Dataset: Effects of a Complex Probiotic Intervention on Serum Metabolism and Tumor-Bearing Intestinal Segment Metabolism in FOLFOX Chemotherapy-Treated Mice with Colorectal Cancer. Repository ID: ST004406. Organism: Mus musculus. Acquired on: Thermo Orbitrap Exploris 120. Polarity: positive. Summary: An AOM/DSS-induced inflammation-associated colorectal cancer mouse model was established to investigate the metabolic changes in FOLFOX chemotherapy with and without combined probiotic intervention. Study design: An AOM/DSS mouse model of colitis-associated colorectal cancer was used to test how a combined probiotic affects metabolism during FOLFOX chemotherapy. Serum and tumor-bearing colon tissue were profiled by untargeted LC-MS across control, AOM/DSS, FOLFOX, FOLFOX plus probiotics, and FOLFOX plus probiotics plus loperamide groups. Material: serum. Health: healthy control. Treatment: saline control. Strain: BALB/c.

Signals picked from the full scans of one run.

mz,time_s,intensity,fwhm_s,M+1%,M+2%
179.037,84,1.1e5,9,-,-
204.086,84,1.0e5,4,-,-
158.118,85,2.3e5,3,-,-
313.545,85,1.6e5,17,-,-
986.071,85,1.0e5,5,-,-
186.066,85,9.8e4,11,-,-
111.092,85,8.9e4,14,-,-
231.087,85,2.4e5,21,-,-
622.408,85,1.1e5,9,-,-
363.553,85,9.3e4,5,-,-
471.556,86,2.1e5,18,-,-
450.359,86,1.7e5,9,-,-
448.342,87,2.1e6,11,30,-
226.082,87,1.1e6,7,12,-
999.743,87,1.9e5,19,-,-
147.055,87,9.4e4,5,-,-
1119.578,87,9.2e4,6,-,-
452.373,87,2.7e5,11,-,-
1071.083,87,9.5e4,5,-,-
428.374,88,2.2e6,10,31,-
87.044,88,2.2e5,3,-,-
732.067,88,8.2e4,5,-,-
775.574,89,1.2e6,11,51,-
186.944,89,9.1e4,10,-,-
520.333,89,7.9e4,5,-,-
353.232,89,7.6e4,9,-,-
90.410,89,1.3e6,3,-,-
90.186,89,5.7e5,3,-,-
827.603,89,2.0e5,12,58,-
204.086,89,8.5e4,3,-,-
185.071,89,7.6e4,10,-,-
90.521,90,8.5e5,4,-,-
89.625,90,2.3e5,13,-,-
792.612,90,1.9e5,13,-,-
981.578,90,8.4e4,8,-,-
89.514,91,4.7e5,12,-,-
839.699,91,3.0e5,12,58,-
446.326,91,1.8e5,8,-,-
364.220,91,1.3e5,19,-,-
731.400,91,1.1e5,15,-,-
290.129,91,1.1e5,3,-,-
89.402,91,8.2e4,5,-,-
159.051,91,2.6e6,5,5,-
89.738,91,9.9e5,6,-,-
116.045,91,8.6e5,5,-,-
176.078,91,2.8e5,5,-,-
414.358,91,2.5e5,9,-,-
89.290,91,1.7e5,10,-,-
594.376,91,1.2e5,9,-,-
189.066,91,8.3e4,3,-,-
831.637,92,6.3e5,12,54,-
203.015,92,2.6e5,7,-,-
277.216,92,1.9e5,9,-,-
181.033,92,1.7e5,5,-,-
908.743,92,1.3e5,11,-,-
208.097,92,9.8e4,15,-,-
833.652,93,1.3e6,14,49,-
166.072,93,1.3e6,5,-,-
89.849,93,5.6e5,10,-,-
791.605,93,3.9e5,13,-,-
801.588,93,2.1e5,11,65,-
841.715,93,1.8e5,11,54,-
981.410,93,1.2e5,12,-,-
492.417,93,9.9e4,5,-,-
90.297,93,8.0e5,5,-,-
116.107,93,4.2e5,2,-,-
295.227,93,1.3e5,13,-,-
982.741,93,9.6e4,8,-,-
141.066,93,9.1e4,4,-,-
825.684,94,4.4e5,11,49,-
829.619,94,4.1e5,11,65,-
819.737,94,1.4e5,13,-,-
928.079,94,1.2e5,5,-,-
827.701,95,1.0e6,9,52,-
779.605,95,6.6e5,11,-,-
422.326,95,4.3e5,7,33,-
814.557,95,1.1e5,3,-,-
228.196,95,9.1e4,8,-,-
835.666,95,1.8e6,11,58,20
793.621,95,9.8e5,9,58,-
851.637,95,3.8e5,9,49,-
155.054,95,2.4e5,6,-,-
90.521,96,2.2e6,9,-,-
90.186,96,2.1e6,9,-,-
133.072,96,1.2e6,5,-,-
90.633,96,5.2e5,9,-,-
271.092,96,4.7e5,5,-,-
88.964,96,2.8e5,9,-,-
821.652,96,2.7e5,9,56,-
819.637,96,1.3e5,11,-,-
1069.083,96,1.2e5,11,-,-
850.626,96,1.2e5,5,-,-
98.096,96,1.1e5,9,-,-
845.593,96,1.0e5,9,-,-
88.022,96,9.0e4,11,-,-
730.067,96,8.7e4,6,-,-
929.074,96,8.1e4,7,-,-
337.142,96,8.0e4,4,-,-
102.128,97,2.8e6,65,-,-
398.326,97,1.9e6,7,27,-
